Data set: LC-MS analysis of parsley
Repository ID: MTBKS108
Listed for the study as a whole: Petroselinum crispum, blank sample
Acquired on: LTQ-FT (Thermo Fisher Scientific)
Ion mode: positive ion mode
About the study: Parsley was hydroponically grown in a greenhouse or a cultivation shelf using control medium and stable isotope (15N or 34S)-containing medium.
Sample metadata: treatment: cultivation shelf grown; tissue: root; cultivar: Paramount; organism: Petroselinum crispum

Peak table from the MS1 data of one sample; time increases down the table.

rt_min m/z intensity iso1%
11.16 652.699 3.3e4 -
11.16 871.587 3.1e4 -
11.16 820.621 3.0e4 -
11.16 934.588 3.0e4 -
11.16 654.696 3.0e4 -
11.16 682.702 3.0e4 -
11.16 429.240 2.9e4 -
11.16 336.949 2.9e4 -
11.18 930.592 1.2e5 39
11.18 948.563 1.1e5 -
11.18 946.565 1.0e5 -
11.18 680.705 9.7e4 -
11.18 830.656 7.9e4 -
11.18 1046.500 7.5e4 -
11.18 1014.554 7.5e4 -
11.18 1030.529 7.4e4 41
11.18 1016.551 7.3e4 -
11.18 746.694 7.3e4 -
11.18 578.771 5.7e4 -
11.18 795.617 5.4e4 -
11.18 1048.499 5.2e4 -
11.18 1098.514 5.1e4 -
11.18 882.573 4.9e4 -
11.18 832.654 4.9e4 -
11.18 814.682 4.9e4 -
11.18 813.634 4.8e4 75
11.18 619.705 4.4e4 46
11.18 669.673 4.4e4 48
11.18 711.654 4.4e4 -
11.18 618.706 4.2e4 -
11.18 664.731 4.2e4 -
11.18 660.687 4.2e4 -
11.18 737.661 3.9e4 -
11.18 950.562 3.9e4 -
11.18 771.654 3.9e4 64
11.18 368.609 3.8e4 -
11.18 1114.489 3.8e4 -
11.18 786.627 3.7e4 -
11.18 208.883 3.5e4 -
11.18 829.609 3.5e4 -
11.18 646.759 3.4e4 -
11.18 770.654 3.3e4 -
11.18 1182.475 3.3e4 -
11.18 898.644 3.2e4 -
11.18 872.589 3.1e4 -
11.18 687.692 3.0e4 63
11.18 644.713 2.9e4 -
11.18 1132.460 2.9e4 -
11.21 274.873 1.2e5 -
11.21 512.782 6.9e4 -
11.21 963.536 6.7e4 -
11.21 630.689 5.6e4 -
11.21 1100.515 5.5e4 -
11.21 821.621 5.4e4 70
11.21 866.599 4.2e4 -
11.21 736.661 3.5e4 -
11.21 1050.500 3.3e4 -
11.21 745.649 3.2e4 -
11.21 782.638 3.2e4 -
11.21 1130.463 3.0e4 -
11.23 614.344 1.2e5 -
11.23 528.756 1.1e5 -
11.23 789.858 6.3e4 -
11.23 258.899 3.9e4 -
11.25 614.360 1.0e5 -
11.25 552.925 9.4e4 -
11.25 868.570 6.9e4 -
11.25 954.529 6.6e4 -
11.25 921.513 5.8e4 -
11.25 952.532 5.7e4 -
11.25 532.723 5.5e4 -
11.25 502.660 5.3e4 -
11.25 630.675 5.0e4 -
11.25 602.709 4.4e4 -
11.25 208.884 3.9e4 -
11.28 700.646 1.1e5 -
11.28 616.685 9.1e4 -
11.28 784.608 8.3e4 -
11.28 394.945 8.1e4 -
11.28 789.873 7.6e4 -
11.28 768.634 7.6e4 -
11.28 870.568 7.5e4 -
11.28 684.673 7.5e4 -
11.28 425.325 5.6e4 -
11.28 854.595 4.8e4 -
11.28 368.615 4.3e4 -
11.28 1036.493 4.2e4 -
11.28 1038.491 3.7e4 -
11.28 668.698 3.1e4 -
11.28 752.660 2.9e4 -
11.28 706.649 2.9e4 -
11.30 768.592 1.0e5 -
11.30 258.857 9.4e4 -
11.30 686.628 9.1e4 -
11.30 680.662 8.6e4 -
11.30 382.773 7.9e4 -
11.30 448.762 7.7e4 -
11.30 600.711 6.9e4 -
11.30 702.645 6.7e4 -
11.30 786.606 5.7e4 -
